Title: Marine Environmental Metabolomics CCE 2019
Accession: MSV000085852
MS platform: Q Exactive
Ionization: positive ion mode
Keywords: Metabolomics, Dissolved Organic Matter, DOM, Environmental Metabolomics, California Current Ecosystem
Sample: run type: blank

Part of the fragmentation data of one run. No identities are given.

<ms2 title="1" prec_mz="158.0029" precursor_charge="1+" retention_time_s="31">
<mass_to_charge>78.998 97.008 106.992 125.003 158.003</mass_to_charge>
<rel_int>36 37 100 63 3</rel_int>
</ms2>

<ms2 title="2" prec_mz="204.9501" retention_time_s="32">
<mass_to_charge>134.982 145.102 150.976 156.987 159.081 159.117 161.039 166.971 177.034 178.971 184.982 187.018 194.967 196.982</mass_to_charge>
<rel_int>4 3 9 5 3 3 3 22 3 100 7 3 12 4</rel_int>
</ms2>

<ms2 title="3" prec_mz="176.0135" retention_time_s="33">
<mass_to_charge>78.997 97.008 106.992 120.024 125.002 130.008 148.018 158.003 166.029 176.013</mass_to_charge>
<rel_int>13 35 86 1 100 3 5 32 2 8</rel_int>
</ms2>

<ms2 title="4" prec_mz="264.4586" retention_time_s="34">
<mass_to_charge>178.971 200.974 214.971 219.964 222.961 228.969 233.961 235.992 236.976 240.971 242.966 247.958 256.964 261.956</mass_to_charge>
<rel_int>11 8 9 10 77 10 25 10 10 7 7 100 71 33</rel_int>
</ms2>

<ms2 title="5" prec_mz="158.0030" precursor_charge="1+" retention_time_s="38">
<mass_to_charge>78.998 97.008 106.992 125.003 130.008 158.003</mass_to_charge>
<rel_int>28 53 100 90 1 3</rel_int>
</ms2>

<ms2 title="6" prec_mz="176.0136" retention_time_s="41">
<mass_to_charge>78.998 97.008 106.992 111.024 120.024 125.003 125.038 130.008 138.034 148.019 152.939 158.003 166.029 176.014</mass_to_charge>
<rel_int>11 36 71 4 2 100 2 4 2 7 1 30 4 10</rel_int>
</ms2>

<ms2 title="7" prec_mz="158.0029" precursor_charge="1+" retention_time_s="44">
<mass_to_charge>78.998 84.960 97.008 106.992 125.003 130.008 158.003</mass_to_charge>
<rel_int>25 1 58 99 100 2 3</rel_int>
</ms2>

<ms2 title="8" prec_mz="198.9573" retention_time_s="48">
<mass_to_charge>97.008 106.992 125.003 158.003 168.966 168.975 170.962 174.985 176.014 184.969 186.978 188.973 196.962 198.956</mass_to_charge>
<rel_int>9 30 38 29 5 8 9 6 6 23 14 100 34 8</rel_int>
</ms2>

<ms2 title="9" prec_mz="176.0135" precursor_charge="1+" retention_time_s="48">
<mass_to_charge>78.998 97.008 106.992 125.003 130.008 135.004 138.034 148.019 153.014 158.003 166.029 176.014</mass_to_charge>
<rel_int>9 34 70 100 2 2 1 6 2 32 5 12</rel_int>
</ms2>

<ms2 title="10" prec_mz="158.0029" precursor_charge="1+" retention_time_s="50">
<mass_to_charge>78.998 97.008 106.992 125.003 130.008 158.003</mass_to_charge>
<rel_int>23 57 94 100 2 3</rel_int>
</ms2>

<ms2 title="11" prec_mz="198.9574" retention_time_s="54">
<mass_to_charge>78.998 97.008 106.992 125.003 139.075 158.003 168.967 170.962 176.013 178.989 186.978 188.973 196.962 198.955</mass_to_charge>
<rel_int>10 24 76 100 2 64 3 3 21 2 7 44 17 3</rel_int>
</ms2>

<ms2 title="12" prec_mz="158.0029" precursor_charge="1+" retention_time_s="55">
<mass_to_charge>78.998 97.008 106.992 125.003 130.008 148.018 158.003</mass_to_charge>
<rel_int>26 58 96 100 2 1 3</rel_int>
</ms2>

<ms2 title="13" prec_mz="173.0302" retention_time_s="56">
<mass_to_charge>88.969 97.008 99.004 100.113 104.009 105.935 122.020 123.946 128.143 128.951 132.004 146.961 149.940 150.014</mass_to_charge>
<rel_int>2 4 14 6 3 5 76 6 4 14 36 7 5 100</rel_int>
</ms2>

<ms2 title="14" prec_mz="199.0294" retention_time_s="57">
<mass_to_charge>78.998 97.008 106.992 125.003 158.003 168.966 170.962 174.985 175.985 176.013 178.989 186.977 188.973 196.962</mass_to_charge>
<rel_int>9 26 81 100 67 3 4 2 2 18 2 5 40 14</rel_int>
</ms2>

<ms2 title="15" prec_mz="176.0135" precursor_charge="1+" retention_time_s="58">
<mass_to_charge>78.998 97.008 106.992 125.003 130.008 148.019 158.003 166.029 171.026 176.013</mass_to_charge>
<rel_int>9 33 67 100 3 5 34 3 2 12</rel_int>
</ms2>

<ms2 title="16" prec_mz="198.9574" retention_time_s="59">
<mass_to_charge>78.998 97.008 106.992 125.003 158.003 168.967 170.962 174.985 175.984 176.013 186.978 188.973 196.962 198.956</mass_to_charge>
<rel_int>7 22 75 100 70 2 2 1 2 22 5 29 11 2</rel_int>
</ms2>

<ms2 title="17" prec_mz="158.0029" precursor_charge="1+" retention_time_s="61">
<mass_to_charge>78.998 97.008 106.992 125.003 130.008 148.018 158.003</mass_to_charge>
<rel_int>25 56 98 100 2 1 3</rel_int>
</ms2>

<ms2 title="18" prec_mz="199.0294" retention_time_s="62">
<mass_to_charge>78.998 97.008 106.992 125.003 135.081 153.091 158.003 168.967 170.963 175.984 176.013 186.978 188.973 196.962</mass_to_charge>
<rel_int>9 27 78 100 1 2 64 3 3 1 20 5 32 11</rel_int>
</ms2>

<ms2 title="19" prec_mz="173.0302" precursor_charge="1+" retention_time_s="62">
<mass_to_charge>80.993 90.904 97.008 99.004 100.112 104.009 122.020 128.143 128.951 132.004 139.018 146.961 149.941 150.014</mass_to_charge>
<rel_int>2 2 3 15 5 3 76 3 3 39 1 2 4 100</rel_int>
</ms2>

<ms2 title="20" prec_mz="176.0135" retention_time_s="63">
<mass_to_charge>78.998 97.008 106.992 125.003 130.008 148.019 158.003 166.029 171.026 176.014</mass_to_charge>
<rel_int>9 33 68 100 3 5 34 3 1 12</rel_int>
</ms2>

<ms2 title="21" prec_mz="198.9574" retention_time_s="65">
<mass_to_charge>78.998 97.008 106.992 125.003 158.003 168.967 170.963 175.998 176.013 178.989 186.978 188.973 196.962 198.957</mass_to_charge>
<rel_int>8 22 81 100 69 3 4 3 21 2 6 36 14 3</rel_int>
</ms2>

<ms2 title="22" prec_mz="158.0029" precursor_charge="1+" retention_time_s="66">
<mass_to_charge>78.998 97.008 106.992 125.003 130.008 148.018 158.003</mass_to_charge>
<rel_int>25 57 94 100 2 1 3</rel_int>
</ms2>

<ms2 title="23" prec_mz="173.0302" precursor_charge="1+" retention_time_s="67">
<mass_to_charge>80.993 90.904 97.008 99.004 100.113 104.009 122.020 128.144 128.951 131.930 132.004 145.102 149.941 150.014</mass_to_charge>
<rel_int>1 2 4 15 4 4 74 3 2 2 37 2 4 100</rel_int>
</ms2>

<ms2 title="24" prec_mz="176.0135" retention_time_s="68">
<mass_to_charge>78.998 97.008 106.992 120.024 125.003 130.008 148.019 158.003 166.029 176.013</mass_to_charge>
<rel_int>9 33 65 1 100 2 5 30 3 11</rel_int>
</ms2>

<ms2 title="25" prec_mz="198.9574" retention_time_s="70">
<mass_to_charge>78.998 97.008 106.992 125.003 158.003 168.967 170.962 175.985 175.998 176.013 186.978 188.973 196.962 198.957</mass_to_charge>
<rel_int>9 25 82 100 68 3 3 2 3 19 5 34 13 3</rel_int>
</ms2>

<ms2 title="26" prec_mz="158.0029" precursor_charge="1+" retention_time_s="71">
<mass_to_charge>78.998 97.008 106.992 125.003 130.008 148.018 158.003</mass_to_charge>
<rel_int>22 56 91 100 2 1 3</rel_int>
</ms2>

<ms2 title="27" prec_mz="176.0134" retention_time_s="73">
<mass_to_charge>78.998 97.008 106.992 120.024 125.003 130.008 148.019 158.003 166.029 176.013</mass_to_charge>
<rel_int>10 34 67 1 100 3 5 32 2 11</rel_int>
</ms2>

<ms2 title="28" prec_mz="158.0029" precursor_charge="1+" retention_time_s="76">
<mass_to_charge>78.998 97.008 106.992 125.003 130.008 148.018 158.003</mass_to_charge>
<rel_int>22 57 89 100 2 1 3</rel_int>
</ms2>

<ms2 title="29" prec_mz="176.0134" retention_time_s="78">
<mass_to_charge>78.998 97.008 106.992 125.003 130.008 138.034 148.018 158.003 166.029 176.013</mass_to_charge>
<rel_int>10 35 65 100 2 1 5 32 3 10</rel_int>
</ms2>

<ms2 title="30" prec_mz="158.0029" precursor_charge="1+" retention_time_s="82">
<mass_to_charge>78.998 97.008 106.992 125.003 130.008 148.018 158.003</mass_to_charge>
<rel_int>23 57 90 100 1 1 3</rel_int>
</ms2>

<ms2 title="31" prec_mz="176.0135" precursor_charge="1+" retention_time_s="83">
<mass_to_charge>78.998 97.008 106.992 120.024 125.003 130.008 148.019 158.003 166.029 176.013</mass_to_charge>
<rel_int>8 34 67 1 100 2 4 35 2 12</rel_int>
</ms2>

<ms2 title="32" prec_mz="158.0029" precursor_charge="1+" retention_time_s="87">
<mass_to_charge>78.998 97.008 106.992 125.003 130.008 148.018 158.003</mass_to_charge>
<rel_int>22 58 90 100 1 1 3</rel_int>
</ms2>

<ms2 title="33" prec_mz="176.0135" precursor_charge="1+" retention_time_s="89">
<mass_to_charge>78.998 97.008 106.992 120.024 125.003 130.008 148.019 158.003 166.029 176.013</mass_to_charge>
<rel_int>9 35 65 1 100 3 4 33 2 12</rel_int>
</ms2>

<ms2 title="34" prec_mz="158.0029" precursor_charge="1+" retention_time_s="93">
<mass_to_charge>78.998 97.008 106.992 125.003 130.008 148.018 158.003</mass_to_charge>
<rel_int>22 56 90 100 1 1 3</rel_int>
</ms2>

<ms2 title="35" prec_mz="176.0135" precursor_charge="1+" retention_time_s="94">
<mass_to_charge>78.998 97.008 106.992 120.024 125.003 130.008 148.018 158.003 166.029 176.013</mass_to_charge>
<rel_int>9 36 67 1 100 3 5 31 2 11</rel_int>
</ms2>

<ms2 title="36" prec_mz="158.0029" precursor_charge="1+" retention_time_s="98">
<mass_to_charge>78.998 97.008 106.992 125.003 130.008 148.018 158.003</mass_to_charge>
<rel_int>21 56 91 100 2 1 3</rel_int>
</ms2>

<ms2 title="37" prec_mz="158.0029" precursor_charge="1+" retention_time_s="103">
<mass_to_charge>78.998 97.008 106.992 125.003 130.008 148.019 158.003</mass_to_charge>
<rel_int>21 57 89 100 1 1 3</rel_int>
</ms2>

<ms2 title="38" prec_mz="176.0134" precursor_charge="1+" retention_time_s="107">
<mass_to_charge>78.998 97.008 106.992 125.003 130.008 148.019 158.003 166.029 176.013</mass_to_charge>
<rel_int>8 32 67 100 2 4 34 2 11</rel_int>
</ms2>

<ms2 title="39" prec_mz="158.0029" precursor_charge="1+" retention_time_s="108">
<mass_to_charge>78.998 97.008 106.992 125.003 130.008 148.018 158.003</mass_to_charge>
<rel_int>21 58 88 100 2 1 3</rel_int>
</ms2>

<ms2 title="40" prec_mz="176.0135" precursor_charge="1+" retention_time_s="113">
<mass_to_charge>78.998 97.008 106.992 125.003 130.008 148.019 158.003 166.029 176.013</mass_to_charge>
<rel_int>9 33 68 100 2 4 33 2 11</rel_int>
</ms2>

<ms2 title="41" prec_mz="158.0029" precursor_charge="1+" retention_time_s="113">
<mass_to_charge>78.998 97.008 106.992 125.003 130.008 148.019 158.003</mass_to_charge>
<rel_int>21 56 86 100 2 1 3</rel_int>
</ms2>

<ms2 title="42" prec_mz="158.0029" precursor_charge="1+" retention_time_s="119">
<mass_to_charge>78.998 97.008 106.992 125.003 130.008 148.018 158.003</mass_to_charge>
<rel_int>21 58 88 100 1 1 3</rel_int>
</ms2>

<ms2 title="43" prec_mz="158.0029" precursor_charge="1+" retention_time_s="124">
<mass_to_charge>78.998 97.008 106.992 125.003 130.008 148.019 158.003</mass_to_charge>
<rel_int>20 56 89 100 1 1 3</rel_int>
</ms2>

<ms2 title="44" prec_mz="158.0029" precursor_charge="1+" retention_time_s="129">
<mass_to_charge>78.998 97.008 106.992 125.003 130.008 148.018 158.003</mass_to_charge>
<rel_int>20 56 86 100 2 1 3</rel_int>
</ms2>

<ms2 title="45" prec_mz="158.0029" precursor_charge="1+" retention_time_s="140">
<mass_to_charge>78.998 97.008 106.992 125.003 130.008 148.018 158.003</mass_to_charge>
<rel_int>21 58 86 100 2 1 3</rel_int>
</ms2>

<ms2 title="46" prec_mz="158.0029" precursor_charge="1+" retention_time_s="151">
<mass_to_charge>78.998 97.008 106.992 125.003 130.008 148.019 158.003</mass_to_charge>
<rel_int>22 58 91 100 2 1 3</rel_int>
</ms2>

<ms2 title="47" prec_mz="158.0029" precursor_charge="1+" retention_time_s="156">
<mass_to_charge>78.998 97.008 106.992 125.003 130.008 148.018 158.003</mass_to_charge>
<rel_int>20 56 84 100 2 1 3</rel_int>
</ms2>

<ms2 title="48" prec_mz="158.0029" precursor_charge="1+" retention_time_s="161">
<mass_to_charge>78.998 97.008 106.992 125.003 130.008 148.019 158.003</mass_to_charge>
<rel_int>21 57 87 100 2 1 3</rel_int>
</ms2>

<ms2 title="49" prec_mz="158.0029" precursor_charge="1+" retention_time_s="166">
<mass_to_charge>78.998 97.008 106.992 125.003 130.008 148.019 158.003</mass_to_charge>
<rel_int>19 57 84 100 1 1 3</rel_int>
</ms2>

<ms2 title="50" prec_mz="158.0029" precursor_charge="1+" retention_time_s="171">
<mass_to_charge>78.998 95.086 97.008 106.992 125.003 130.008 148.019 158.003</mass_to_charge>
<rel_int>19 3 56 84 100 2 1 3</rel_int>
</ms2>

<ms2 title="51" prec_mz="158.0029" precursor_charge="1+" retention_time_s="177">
<mass_to_charge>78.998 95.086 97.008 97.065 106.992 125.003 130.008 141.091 148.018 158.003</mass_to_charge>
<rel_int>19 4 57 1 83 100 2 1 1 3</rel_int>
</ms2>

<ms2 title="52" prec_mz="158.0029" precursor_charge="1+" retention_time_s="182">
<mass_to_charge>78.998 95.086 97.008 106.992 125.003 130.008 148.019 158.003</mass_to_charge>
<rel_int>21 6 58 86 100 2 1 3</rel_int>
</ms2>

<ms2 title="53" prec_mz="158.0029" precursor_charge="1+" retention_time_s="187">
<mass_to_charge>78.998 95.086 97.008 106.992 125.003 130.008 148.019 158.003</mass_to_charge>
<rel_int>20 4 58 85 100 2 1 3</rel_int>
</ms2>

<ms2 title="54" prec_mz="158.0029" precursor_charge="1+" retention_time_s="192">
<mass_to_charge>78.998 97.008 106.992 125.003 130.008 148.018 158.003</mass_to_charge>
<rel_int>20 57 87 100 2 1 3</rel_int>
</ms2>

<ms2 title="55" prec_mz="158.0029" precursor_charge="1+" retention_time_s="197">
<mass_to_charge>78.998 97.008 106.992 125.003 130.008 148.019 158.003</mass_to_charge>
<rel_int>19 57 87 100 2 1 2</rel_int>
</ms2>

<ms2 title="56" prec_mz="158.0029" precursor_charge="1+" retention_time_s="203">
<mass_to_charge>78.998 97.008 106.992 125.003 130.008 148.019 158.003</mass_to_charge>
<rel_int>21 58 84 100 2 1 3</rel_int>
</ms2>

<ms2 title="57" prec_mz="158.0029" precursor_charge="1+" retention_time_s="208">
<mass_to_charge>78.998 97.008 106.992 125.003 130.008 148.018 158.003</mass_to_charge>
<rel_int>19 57 85 100 2 1 3</rel_int>
</ms2>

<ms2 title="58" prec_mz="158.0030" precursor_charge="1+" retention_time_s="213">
<mass_to_charge>78.998 97.008 106.992 125.003 130.008 148.018 158.003</mass_to_charge>
<rel_int>19 58 86 100 2 2 3</rel_int>
</ms2>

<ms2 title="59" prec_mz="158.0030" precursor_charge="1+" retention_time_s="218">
<mass_to_charge>78.998 97.008 106.992 125.003 130.008 148.019 158.003</mass_to_charge>
<rel_int>20 57 83 100 2 2 3</rel_int>
</ms2>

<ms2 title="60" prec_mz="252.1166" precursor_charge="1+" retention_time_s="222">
<mass_to_charge>84.960 87.980 137.006 156.063 163.078 190.032 206.117 207.059 208.043 210.951 228.918 228.962 234.113 246.929</mass_to_charge>
<rel_int>7 2 6 2 2 100 3 17 9 12 5 3 5 4</rel_int>
</ms2>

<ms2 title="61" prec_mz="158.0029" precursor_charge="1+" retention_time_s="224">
<mass_to_charge>78.998 97.008 106.992 125.003 130.008 148.019 158.003</mass_to_charge>
<rel_int>20 56 85 100 2 1 3</rel_int>
</ms2>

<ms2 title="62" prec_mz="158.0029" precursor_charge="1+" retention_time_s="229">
<mass_to_charge>78.998 97.008 106.992 125.003 130.008 148.019 158.003</mass_to_charge>
<rel_int>21 57 83 100 2 2 2</rel_int>
</ms2>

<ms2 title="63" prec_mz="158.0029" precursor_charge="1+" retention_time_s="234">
<mass_to_charge>78.998 97.008 98.097 106.992 125.003 130.008 148.019 158.003</mass_to_charge>
<rel_int>20 57 1 85 100 2 2 3</rel_int>
</ms2>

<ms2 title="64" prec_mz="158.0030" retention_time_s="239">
<mass_to_charge>78.998 97.008 106.992 125.003 130.008 148.018 158.003</mass_to_charge>
<rel_int>20 57 87 100 2 1 3</rel_int>
</ms2>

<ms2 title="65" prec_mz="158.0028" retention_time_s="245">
<mass_to_charge>78.998 97.008 106.992 125.003 130.008 148.018 158.003</mass_to_charge>
<rel_int>19 57 85 100 2 1 3</rel_int>
</ms2>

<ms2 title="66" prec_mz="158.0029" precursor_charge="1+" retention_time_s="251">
<mass_to_charge>78.998 97.008 98.097 106.992 125.003 130.008 148.019 158.003</mass_to_charge>
<rel_int>21 57 1 85 100 2 2 3</rel_int>
</ms2>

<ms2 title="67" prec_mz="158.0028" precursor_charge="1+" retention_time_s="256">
<mass_to_charge>78.998 97.008 98.097 106.992 125.003 130.008 148.019 158.003</mass_to_charge>
<rel_int>21 57 2 90 100 2 1 3</rel_int>
</ms2>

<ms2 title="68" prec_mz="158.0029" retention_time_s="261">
<mass_to_charge>78.998 97.008 98.097 106.992 125.003 130.008 148.019 158.003</mass_to_charge>
<rel_int>20 57 1 80 100 2 1 2</rel_int>
</ms2>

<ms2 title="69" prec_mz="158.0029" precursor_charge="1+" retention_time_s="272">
<mass_to_charge>78.998 97.008 98.097 106.992 125.003 130.008 148.018 158.003</mass_to_charge>
<rel_int>20 57 1 85 100 2 2 3</rel_int>
</ms2>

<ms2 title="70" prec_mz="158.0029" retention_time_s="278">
<mass_to_charge>78.998 97.008 98.097 106.992 125.003 130.008 148.019 158.003</mass_to_charge>
<rel_int>21 58 1 85 100 2 1 3</rel_int>
</ms2>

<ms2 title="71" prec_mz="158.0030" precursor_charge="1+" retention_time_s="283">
<mass_to_charge>78.998 97.008 98.097 106.992 120.024 125.003 130.008 148.019 158.003</mass_to_charge>
<rel_int>20 56 1 83 1 100 2 1 3</rel_int>
</ms2>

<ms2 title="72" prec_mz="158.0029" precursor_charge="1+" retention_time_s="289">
<mass_to_charge>78.998 95.086 97.008 98.097 106.992 120.024 125.003 130.008 148.019 158.003</mass_to_charge>
<rel_int>20 5 58 2 87 1 100 2 1 3</rel_int>
</ms2>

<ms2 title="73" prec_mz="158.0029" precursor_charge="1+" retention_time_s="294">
<mass_to_charge>78.998 97.008 98.097 106.992 125.003 130.008 148.019 158.003</mass_to_charge>
<rel_int>20 61 2 88 100 2 2 2</rel_int>
</ms2>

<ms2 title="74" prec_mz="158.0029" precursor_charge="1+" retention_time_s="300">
<mass_to_charge>78.998 97.008 98.097 106.992 125.003 130.008 148.018 158.003</mass_to_charge>
<rel_int>20 57 1 83 100 2 1 2</rel_int>
</ms2>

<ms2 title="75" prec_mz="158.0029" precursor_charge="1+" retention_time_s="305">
<mass_to_charge>78.998 97.008 98.097 106.992 125.003 130.008 148.019 158.003</mass_to_charge>
<rel_int>20 58 2 82 100 2 2 3</rel_int>
</ms2>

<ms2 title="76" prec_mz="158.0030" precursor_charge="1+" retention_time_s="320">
<mass_to_charge>78.998 97.008 98.097 106.992 120.024 125.003 130.008 148.019 158.003</mass_to_charge>
<rel_int>21 55 2 84 1 100 2 1 3</rel_int>
</ms2>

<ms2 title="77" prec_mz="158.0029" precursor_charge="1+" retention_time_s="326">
<mass_to_charge>78.998 97.008 98.097 106.992 125.003 130.007 148.019 158.003</mass_to_charge>
<rel_int>20 60 2 91 100 2 2 3</rel_int>
</ms2>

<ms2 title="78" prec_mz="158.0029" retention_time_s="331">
<mass_to_charge>78.998 97.008 98.097 106.992 125.003 130.008 148.019 158.003</mass_to_charge>
<rel_int>20 55 2 81 100 2 2 2</rel_int>
</ms2>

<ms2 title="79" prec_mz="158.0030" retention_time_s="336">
<mass_to_charge>78.998 97.008 98.097 106.992 120.024 125.003 130.008 148.019 158.003</mass_to_charge>
<rel_int>18 56 3 82 1 100 3 2 3</rel_int>
</ms2>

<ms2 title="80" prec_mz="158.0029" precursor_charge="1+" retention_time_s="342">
<mass_to_charge>78.998 97.008 98.097 106.992 120.024 125.003 130.008 148.018 158.003</mass_to_charge>
<rel_int>21 59 2 85 1 100 2 1 3</rel_int>
</ms2>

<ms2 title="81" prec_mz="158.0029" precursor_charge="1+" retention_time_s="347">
<mass_to_charge>78.998 97.008 98.097 106.992 120.024 125.003 130.008 148.019 158.003</mass_to_charge>
<rel_int>19 56 3 82 1 100 2 1 3</rel_int>
</ms2>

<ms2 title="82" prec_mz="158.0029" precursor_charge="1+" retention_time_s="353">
<mass_to_charge>78.998 97.008 98.097 106.992 120.024 125.003 130.008 148.019 158.003</mass_to_charge>
<rel_int>19 58 2 81 1 100 2 2 3</rel_int>
</ms2>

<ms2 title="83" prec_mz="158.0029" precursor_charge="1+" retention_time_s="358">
<mass_to_charge>78.998 97.008 98.097 106.992 120.024 125.003 130.008 148.019 158.003</mass_to_charge>
<rel_int>19 59 3 80 1 100 2 2 3</rel_int>
</ms2>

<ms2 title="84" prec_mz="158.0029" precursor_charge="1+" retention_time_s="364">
<mass_to_charge>78.998 97.008 98.097 106.992 125.003 130.008 148.018 158.003</mass_to_charge>
<rel_int>19 57 2 83 100 3 2 3</rel_int>
</ms2>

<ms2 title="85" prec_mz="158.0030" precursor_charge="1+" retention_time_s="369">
<mass_to_charge>78.998 97.008 98.097 106.992 120.024 125.003 130.008 148.019 158.003</mass_to_charge>
<rel_int>19 57 3 81 1 100 2 2 3</rel_int>
</ms2>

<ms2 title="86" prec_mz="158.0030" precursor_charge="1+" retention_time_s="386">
<mass_to_charge>78.998 97.008 98.097 106.992 120.024 125.003 130.008 148.019 158.003</mass_to_charge>
<rel_int>22 59 4 93 2 100 2 2 3</rel_int>
</ms2>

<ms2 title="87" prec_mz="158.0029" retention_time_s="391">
<mass_to_charge>78.998 97.008 98.097 106.992 120.024 125.003 130.008 148.019 158.003</mass_to_charge>
<rel_int>19 59 3 87 1 100 3 1 3</rel_int>
</ms2>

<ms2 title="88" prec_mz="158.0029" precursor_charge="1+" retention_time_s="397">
<mass_to_charge>78.998 97.008 98.097 106.992 120.024 125.003 130.008 141.139 148.019 158.003</mass_to_charge>
<rel_int>20 61 3 84 1 100 2 1 2 2</rel_int>
</ms2>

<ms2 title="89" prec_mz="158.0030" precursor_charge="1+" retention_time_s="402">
<mass_to_charge>78.998 97.008 98.097 106.992 120.024 125.003 130.008 148.019 158.003</mass_to_charge>
<rel_int>20 60 3 84 1 100 3 2 3</rel_int>
</ms2>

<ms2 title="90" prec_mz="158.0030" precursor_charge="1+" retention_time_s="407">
<mass_to_charge>78.998 97.008 98.097 106.992 120.023 125.003 130.008 141.139 148.019 158.003</mass_to_charge>
<rel_int>19 56 4 82 2 100 2 1 2 3</rel_int>
</ms2>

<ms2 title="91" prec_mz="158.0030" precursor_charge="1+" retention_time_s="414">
<mass_to_charge>78.998 97.008 98.097 106.992 120.024 125.003 130.008 148.019 158.003</mass_to_charge>
<rel_int>21 62 4 91 1 100 2 2 3</rel_int>
</ms2>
